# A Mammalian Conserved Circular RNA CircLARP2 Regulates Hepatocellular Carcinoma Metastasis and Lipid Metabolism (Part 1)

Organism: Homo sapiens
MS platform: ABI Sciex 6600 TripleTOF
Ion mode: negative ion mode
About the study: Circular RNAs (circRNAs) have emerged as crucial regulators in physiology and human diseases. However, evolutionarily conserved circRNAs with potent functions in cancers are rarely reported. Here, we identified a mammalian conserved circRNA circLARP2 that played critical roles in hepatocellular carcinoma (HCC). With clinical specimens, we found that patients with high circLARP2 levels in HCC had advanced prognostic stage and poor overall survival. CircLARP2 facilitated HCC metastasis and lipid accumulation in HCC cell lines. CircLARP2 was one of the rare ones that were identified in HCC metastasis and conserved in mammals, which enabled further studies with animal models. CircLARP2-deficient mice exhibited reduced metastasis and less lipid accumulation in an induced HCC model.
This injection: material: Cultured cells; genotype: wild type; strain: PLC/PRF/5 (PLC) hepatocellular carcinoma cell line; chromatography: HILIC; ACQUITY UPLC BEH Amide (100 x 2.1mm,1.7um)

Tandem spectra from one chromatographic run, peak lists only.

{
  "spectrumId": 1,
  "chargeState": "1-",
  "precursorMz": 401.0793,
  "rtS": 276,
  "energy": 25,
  "peaks": [[357.0916, 31], [331.1121, 55], [313.0997, 17], [301.9408, 20], [301.9095, 12], [264.9355, 27], [264.8754, 16], [248.9061, 22], [236.2378, 12], [180.9736, 14], [174.9557, 19], [112.9850, 100], [96.9700, 15], [78.1037, 11]]
}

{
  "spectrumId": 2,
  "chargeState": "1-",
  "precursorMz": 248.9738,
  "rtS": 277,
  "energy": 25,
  "peaks": [[248.9742, 81], [180.9732, 2], [180.9235, 8], [180.9121, 13], [112.9850, 100]]
}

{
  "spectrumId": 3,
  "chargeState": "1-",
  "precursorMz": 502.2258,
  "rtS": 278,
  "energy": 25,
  "peaks": [[385.2064, 17], [304.9134, 71], [301.9380, 16], [252.7420, 14], [215.9707, 14], [190.9647, 45], [174.9560, 100]]
}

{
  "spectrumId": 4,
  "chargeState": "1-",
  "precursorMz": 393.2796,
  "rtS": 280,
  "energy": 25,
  "peaks": [[349.3239, 84], [325.1855, 100], [301.9127, 78], [294.7581, 51], [278.9172, 66], [262.9385, 80], [189.0088, 70], [167.9425, 53], [87.9242, 53]]
}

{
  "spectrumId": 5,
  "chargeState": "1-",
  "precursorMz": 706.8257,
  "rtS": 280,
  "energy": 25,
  "peaks": [[434.8745, 100], [304.9139, 98], [301.9436, 29], [301.9099, 27], [214.1032, 56], [174.9559, 32], [112.9847, 32], [102.9564, 22]]
}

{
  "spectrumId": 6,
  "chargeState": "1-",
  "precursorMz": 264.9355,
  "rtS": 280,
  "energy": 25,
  "peaks": [[236.9420, 10], [220.0851, 9], [180.9109, 9], [152.8940, 12], [134.9760, 12], [126.9047, 14], [113.9859, 8], [112.9848, 100], [96.9592, 23]]
}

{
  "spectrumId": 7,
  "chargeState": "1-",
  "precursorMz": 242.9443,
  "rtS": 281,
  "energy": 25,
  "peaks": [[174.9559, 100], [146.9608, 26]]
}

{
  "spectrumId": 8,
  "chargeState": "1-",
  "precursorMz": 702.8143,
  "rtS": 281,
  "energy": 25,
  "peaks": [[541.2632, 45], [442.2127, 42], [304.9156, 100], [301.9212, 91], [294.8876, 77], [278.9164, 72], [268.9155, 32], [214.7912, 65], [174.9576, 45], [112.9849, 66]]
}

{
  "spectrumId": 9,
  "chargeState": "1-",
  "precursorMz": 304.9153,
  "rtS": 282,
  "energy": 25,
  "peaks": [[304.9153, 4], [174.9559, 100], [146.9608, 17]]
}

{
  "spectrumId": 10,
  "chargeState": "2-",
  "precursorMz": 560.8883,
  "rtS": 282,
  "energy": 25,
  "peaks": [[1051.2427, 23], [598.3255, 21], [424.8438, 42], [423.1491, 21], [313.0360, 24], [301.9398, 28], [288.9375, 100], [278.9159, 55], [227.2135, 21], [215.0606, 61], [174.9557, 33], [141.2533, 20], [89.1236, 20], [76.8050, 20]]
}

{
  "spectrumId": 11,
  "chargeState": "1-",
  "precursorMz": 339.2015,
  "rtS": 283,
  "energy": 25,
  "peaks": [[339.2010, 100], [301.9151, 6], [288.9036, 9], [274.9291, 7], [270.8893, 7], [246.8328, 6], [217.9646, 6], [158.9290, 7], [157.9771, 6], [112.9848, 8]]
}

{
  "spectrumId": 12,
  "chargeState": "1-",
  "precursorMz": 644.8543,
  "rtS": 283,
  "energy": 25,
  "peaks": [[508.8206, 8], [372.9020, 11], [304.9151, 100], [301.9247, 14], [213.9859, 7], [213.9656, 8], [174.9562, 20], [113.8946, 4], [112.9851, 7]]
}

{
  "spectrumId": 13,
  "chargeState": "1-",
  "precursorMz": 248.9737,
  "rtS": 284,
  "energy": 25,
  "peaks": [[248.9741, 96], [180.9734, 2], [180.9232, 10], [180.9118, 13], [112.9850, 100]]
}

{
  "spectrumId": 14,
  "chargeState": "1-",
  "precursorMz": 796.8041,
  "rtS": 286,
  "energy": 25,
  "peaks": [[750.0650, 35], [304.9143, 41], [301.9316, 94], [295.7086, 34], [215.1000, 30], [213.9148, 100], [210.0754, 31], [112.9850, 59]]
}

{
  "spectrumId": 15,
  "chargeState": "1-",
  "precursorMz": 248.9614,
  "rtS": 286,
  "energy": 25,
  "peaks": [[213.8949, 2], [180.9729, 3], [180.9234, 8], [180.9118, 13], [112.9849, 100]]
}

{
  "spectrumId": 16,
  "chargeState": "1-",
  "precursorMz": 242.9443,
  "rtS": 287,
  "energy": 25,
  "peaks": [[174.9559, 100], [146.9608, 26]]
}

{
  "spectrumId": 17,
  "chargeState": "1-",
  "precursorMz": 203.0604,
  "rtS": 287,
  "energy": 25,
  "peaks": [[203.0603, 23], [201.0457, 3], [184.9512, 2], [161.0129, 100], [158.9971, 6], [156.9987, 8], [118.9656, 8], [114.9380, 9]]
}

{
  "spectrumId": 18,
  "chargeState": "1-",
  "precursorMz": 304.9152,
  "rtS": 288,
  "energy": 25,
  "peaks": [[304.9151, 3], [174.9559, 100], [146.9608, 16]]
}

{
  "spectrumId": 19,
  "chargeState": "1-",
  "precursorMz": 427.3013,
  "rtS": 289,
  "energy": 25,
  "peaks": [[427.3069, 15], [393.3132, 100], [349.3238, 69], [301.9400, 27], [301.9042, 20], [265.2503, 11], [256.7544, 12], [222.9615, 17], [220.8603, 13], [112.9853, 16]]
}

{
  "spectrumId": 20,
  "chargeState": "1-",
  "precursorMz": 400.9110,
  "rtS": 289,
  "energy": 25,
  "peaks": [[357.0897, 41], [331.1100, 50], [325.7642, 15], [313.1013, 28], [301.9346, 21], [264.9404, 23], [264.8757, 20], [248.9611, 16], [248.9014, 22], [215.1067, 33], [174.9564, 16], [112.9850, 100]]
}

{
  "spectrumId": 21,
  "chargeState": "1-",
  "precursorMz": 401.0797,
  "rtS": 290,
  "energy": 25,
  "peaks": [[357.0917, 48], [331.1095, 55], [313.0998, 30], [301.9263, 36], [264.9404, 21], [264.8761, 22], [248.9613, 14], [248.9086, 14], [180.9734, 14], [174.9553, 18], [156.9696, 11], [138.1679, 11], [112.9849, 100], [81.0206, 11]]
}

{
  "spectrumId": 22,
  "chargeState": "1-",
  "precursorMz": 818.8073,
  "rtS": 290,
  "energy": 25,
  "peaks": [[427.6705, 52], [301.9265, 100], [215.7761, 78], [112.9853, 61], [76.0185, 47]]
}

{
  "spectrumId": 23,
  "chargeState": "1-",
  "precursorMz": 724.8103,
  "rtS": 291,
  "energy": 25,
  "peaks": [[174.9546, 57], [153.3823, 46], [144.5631, 42], [112.9853, 100], [109.7137, 44], [109.0438, 46]]
}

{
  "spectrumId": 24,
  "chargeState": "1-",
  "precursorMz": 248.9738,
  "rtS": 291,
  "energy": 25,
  "peaks": [[248.9740, 90], [180.9728, 3], [180.9237, 7], [180.9121, 13], [112.9849, 100]]
}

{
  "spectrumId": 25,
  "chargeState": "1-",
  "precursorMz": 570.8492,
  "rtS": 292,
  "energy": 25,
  "peaks": [[463.2624, 9], [447.8581, 9], [434.8735, 37], [304.9146, 100], [301.9366, 24], [213.8788, 18], [213.8551, 17], [174.9561, 45], [152.8295, 10], [108.9607, 8]]
}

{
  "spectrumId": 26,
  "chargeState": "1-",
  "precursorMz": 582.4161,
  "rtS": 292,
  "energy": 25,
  "peaks": [[522.3977, 34], [462.4679, 9], [310.9340, 23], [301.9229, 21], [242.9433, 100], [215.8105, 15], [193.0276, 10], [174.9561, 95], [88.9136, 10]]
}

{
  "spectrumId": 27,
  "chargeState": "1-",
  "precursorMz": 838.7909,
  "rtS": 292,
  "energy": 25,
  "peaks": [[659.0704, 57], [532.7209, 55], [490.3293, 52], [456.1737, 48], [301.9372, 95], [214.8272, 100], [214.8079, 67], [188.1541, 47], [179.0231, 50], [112.9849, 75], [110.8832, 44], [102.9565, 45]]
}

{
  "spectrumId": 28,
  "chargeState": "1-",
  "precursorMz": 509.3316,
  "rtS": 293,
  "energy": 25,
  "peaks": [[509.3334, 29], [410.0817, 11], [372.9957, 15], [305.9220, 21], [304.9159, 100], [303.1725, 11], [174.9561, 64], [105.0601, 11]]
}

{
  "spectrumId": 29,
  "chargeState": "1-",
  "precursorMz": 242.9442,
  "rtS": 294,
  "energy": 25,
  "peaks": [[174.9560, 100], [146.9608, 28]]
}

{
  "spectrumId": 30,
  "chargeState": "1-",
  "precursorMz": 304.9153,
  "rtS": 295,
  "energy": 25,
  "peaks": [[304.9153, 4], [174.9560, 100], [146.9608, 16]]
}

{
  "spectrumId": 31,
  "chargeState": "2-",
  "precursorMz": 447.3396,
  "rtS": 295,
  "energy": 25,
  "peaks": [[447.3387, 27], [379.1517, 4], [310.9326, 8], [310.8725, 6], [301.9232, 7], [242.9442, 66], [214.9425, 7], [174.9559, 100], [95.1576, 3], [85.4795, 3], [77.5830, 3]]
}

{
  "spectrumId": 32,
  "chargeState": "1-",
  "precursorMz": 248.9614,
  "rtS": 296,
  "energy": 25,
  "peaks": [[180.9724, 3], [180.9237, 7], [180.9121, 14], [112.9849, 100]]
}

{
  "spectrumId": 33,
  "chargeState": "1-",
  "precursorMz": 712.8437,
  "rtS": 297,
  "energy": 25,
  "peaks": [[671.5557, 11], [557.7104, 10], [372.9035, 26], [304.9153, 100], [301.9388, 32], [264.0382, 11], [174.9563, 17], [170.1113, 10], [128.8477, 9], [112.9847, 29], [97.9952, 9]]
}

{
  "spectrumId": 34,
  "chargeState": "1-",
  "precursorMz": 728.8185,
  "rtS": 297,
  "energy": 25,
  "peaks": [[357.6979, 59], [345.9033, 71], [317.7116, 56], [304.9137, 100], [301.9229, 82], [174.9562, 74], [112.9849, 90], [110.8793, 56]]
}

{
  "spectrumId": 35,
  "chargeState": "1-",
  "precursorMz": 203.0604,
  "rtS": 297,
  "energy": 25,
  "peaks": [[203.0605, 23], [201.0447, 3], [175.0650, 2], [161.0130, 100], [158.9973, 4], [156.9989, 5], [118.9658, 9], [114.9382, 6]]
}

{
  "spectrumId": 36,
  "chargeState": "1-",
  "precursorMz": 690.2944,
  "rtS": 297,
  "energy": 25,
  "peaks": [[622.3064, 100], [492.3495, 12], [454.0942, 11], [328.6591, 11], [304.9155, 18], [301.9364, 17], [301.9012, 10], [223.8582, 9], [215.1560, 12], [174.9559, 22], [147.8204, 9], [112.9850, 29], [96.0214, 10], [86.8750, 9]]
}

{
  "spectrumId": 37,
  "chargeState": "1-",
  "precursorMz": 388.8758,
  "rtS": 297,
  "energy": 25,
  "peaks": [[301.9207, 16], [276.8952, 11], [252.9089, 14], [214.7701, 22], [207.1939, 7], [184.9505, 14], [174.9560, 100], [166.8412, 7], [154.1122, 8]]
}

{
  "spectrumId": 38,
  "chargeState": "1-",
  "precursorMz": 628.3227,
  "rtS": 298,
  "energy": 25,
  "peaks": [[560.3331, 9], [492.3479, 100], [413.3275, 7], [301.9105, 10], [288.9374, 13], [248.7363, 6], [240.7849, 5], [174.9569, 10], [160.9180, 6]]
}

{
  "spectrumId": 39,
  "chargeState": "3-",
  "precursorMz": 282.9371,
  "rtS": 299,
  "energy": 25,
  "peaks": [[470.6344, 11], [398.0226, 11], [384.8594, 11], [316.4977, 10], [301.9474, 12], [301.9142, 23], [249.9750, 11], [214.9483, 14], [213.7270, 39], [174.9554, 12], [152.9772, 25], [146.9607, 100], [110.8442, 10], [99.3116, 10]]
}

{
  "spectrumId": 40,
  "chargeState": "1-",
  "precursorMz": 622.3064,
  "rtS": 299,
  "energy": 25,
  "peaks": [[622.3060, 100], [492.3484, 31], [354.7039, 5], [305.2312, 6], [304.9149, 10], [301.9383, 7], [215.0415, 12], [196.0396, 6], [164.9274, 6], [144.0732, 5], [102.9562, 5]]
}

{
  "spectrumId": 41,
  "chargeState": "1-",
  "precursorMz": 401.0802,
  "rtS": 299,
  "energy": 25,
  "peaks": [[357.0913, 52], [331.1096, 84], [313.1017, 22], [301.9298, 15], [264.9404, 28], [264.8802, 14], [248.9072, 17], [217.9772, 16], [205.1617, 15], [202.0464, 17], [180.9722, 16], [112.9851, 100]]
}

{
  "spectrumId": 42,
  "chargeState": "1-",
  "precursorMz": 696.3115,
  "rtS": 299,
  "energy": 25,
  "peaks": [[560.3377, 17], [492.3478, 100], [301.9435, 9], [301.9105, 11], [288.9390, 12], [252.0394, 10], [174.9563, 15], [146.1918, 12], [112.9848, 40], [92.9345, 8], [90.9911, 9]]
}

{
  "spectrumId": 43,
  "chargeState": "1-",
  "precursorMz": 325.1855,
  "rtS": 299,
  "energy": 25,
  "peaks": [[325.1846, 100], [301.9372, 8], [280.8799, 5], [189.0082, 31], [188.9487, 5], [174.9564, 15], [146.9611, 11], [144.9036, 5], [126.9042, 8], [80.9661, 4]]
}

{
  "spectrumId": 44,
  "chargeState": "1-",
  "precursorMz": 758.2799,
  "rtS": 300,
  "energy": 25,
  "peaks": [[622.3072, 100], [616.4446, 14], [351.3782, 16], [301.9402, 47], [174.9564, 31], [114.0042, 13], [112.9850, 29]]
}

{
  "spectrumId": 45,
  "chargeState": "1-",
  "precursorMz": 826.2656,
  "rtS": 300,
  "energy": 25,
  "peaks": [[726.6327, 31], [622.3054, 100], [224.2512, 28], [222.7767, 25], [174.9566, 42], [128.8251, 28]]
}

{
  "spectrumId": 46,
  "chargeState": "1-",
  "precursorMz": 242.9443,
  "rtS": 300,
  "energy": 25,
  "peaks": [[174.9559, 100], [146.9608, 27]]
}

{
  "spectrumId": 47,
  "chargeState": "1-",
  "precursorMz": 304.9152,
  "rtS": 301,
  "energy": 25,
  "peaks": [[304.9150, 3], [174.9559, 100], [146.9608, 17]]
}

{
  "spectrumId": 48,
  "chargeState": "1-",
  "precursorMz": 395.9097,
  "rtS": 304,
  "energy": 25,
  "peaks": [[329.8019, 9], [301.9402, 15], [259.9328, 11], [191.9465, 100], [174.9567, 11]]
}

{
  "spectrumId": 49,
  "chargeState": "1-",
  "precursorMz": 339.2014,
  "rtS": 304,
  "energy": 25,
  "peaks": [[339.2012, 100], [306.2505, 7], [301.9180, 23], [288.9047, 12], [243.0171, 7], [213.7482, 22], [152.9480, 7], [130.0759, 6], [121.0546, 6], [87.9354, 6]]
}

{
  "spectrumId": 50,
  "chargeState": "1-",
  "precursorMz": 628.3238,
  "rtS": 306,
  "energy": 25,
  "peaks": [[560.3367, 19], [528.3320, 12], [492.3495, 100], [301.9198, 15], [297.3326, 10], [288.9387, 29], [236.1768, 10], [215.1008, 21], [192.8470, 10], [174.9561, 13], [131.9155, 10], [112.9852, 14], [78.9134, 9]]
}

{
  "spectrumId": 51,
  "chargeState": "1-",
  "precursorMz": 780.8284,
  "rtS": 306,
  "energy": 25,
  "peaks": [[404.6794, 20], [329.8977, 20], [304.9143, 100], [301.9448, 45], [301.9084, 39], [152.8781, 21], [112.9851, 38]]
}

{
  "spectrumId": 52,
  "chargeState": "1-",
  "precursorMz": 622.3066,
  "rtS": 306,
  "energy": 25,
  "peaks": [[622.3067, 100], [492.3473, 25], [473.4430, 9], [304.9151, 12], [286.3592, 10], [280.9200, 10], [112.9847, 15]]
}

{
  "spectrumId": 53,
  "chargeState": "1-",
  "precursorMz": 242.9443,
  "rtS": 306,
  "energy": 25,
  "peaks": [[174.9560, 100], [146.9608, 29]]
}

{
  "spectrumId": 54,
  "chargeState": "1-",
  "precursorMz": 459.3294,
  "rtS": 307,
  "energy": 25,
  "peaks": [[459.3291, 100], [327.8485, 6], [301.9277, 15], [254.9191, 7], [174.9566, 13]]
}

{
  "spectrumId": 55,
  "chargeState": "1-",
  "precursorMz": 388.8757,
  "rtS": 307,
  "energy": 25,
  "peaks": [[301.9200, 10], [279.0893, 9], [276.8984, 12], [252.9102, 14], [217.0507, 11], [174.9559, 100], [146.9613, 11], [118.1197, 8], [102.0325, 8]]
}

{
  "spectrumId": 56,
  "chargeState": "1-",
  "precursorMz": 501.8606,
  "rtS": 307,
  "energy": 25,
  "peaks": [[402.6018, 18], [301.9188, 33], [214.4742, 36], [196.7246, 18], [174.9556, 100], [108.2333, 16], [87.6670, 16]]
}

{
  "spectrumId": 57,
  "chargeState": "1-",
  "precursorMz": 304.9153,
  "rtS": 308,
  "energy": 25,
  "peaks": [[304.9163, 3], [174.9559, 100], [146.9608, 19]]
}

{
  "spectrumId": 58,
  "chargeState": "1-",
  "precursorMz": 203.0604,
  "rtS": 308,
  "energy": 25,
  "peaks": [[203.0605, 22], [161.0130, 100], [158.9979, 4], [156.9991, 6], [146.9612, 2], [118.9657, 11], [116.9278, 2], [114.9379, 8]]
}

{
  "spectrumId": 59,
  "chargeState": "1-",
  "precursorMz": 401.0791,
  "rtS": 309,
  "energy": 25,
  "peaks": [[357.0884, 55], [331.1096, 62], [313.0999, 27], [301.9158, 12], [264.9401, 24], [264.8743, 18], [216.0442, 23], [197.2338, 10], [196.8860, 12], [180.9745, 11], [174.9558, 20], [112.9850, 100], [103.0755, 9]]
}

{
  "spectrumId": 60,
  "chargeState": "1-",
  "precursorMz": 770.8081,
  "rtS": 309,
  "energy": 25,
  "peaks": [[313.7848, 46], [304.9138, 79], [217.4846, 74], [188.4912, 53], [150.4478, 48], [112.9846, 100], [82.4982, 42]]
}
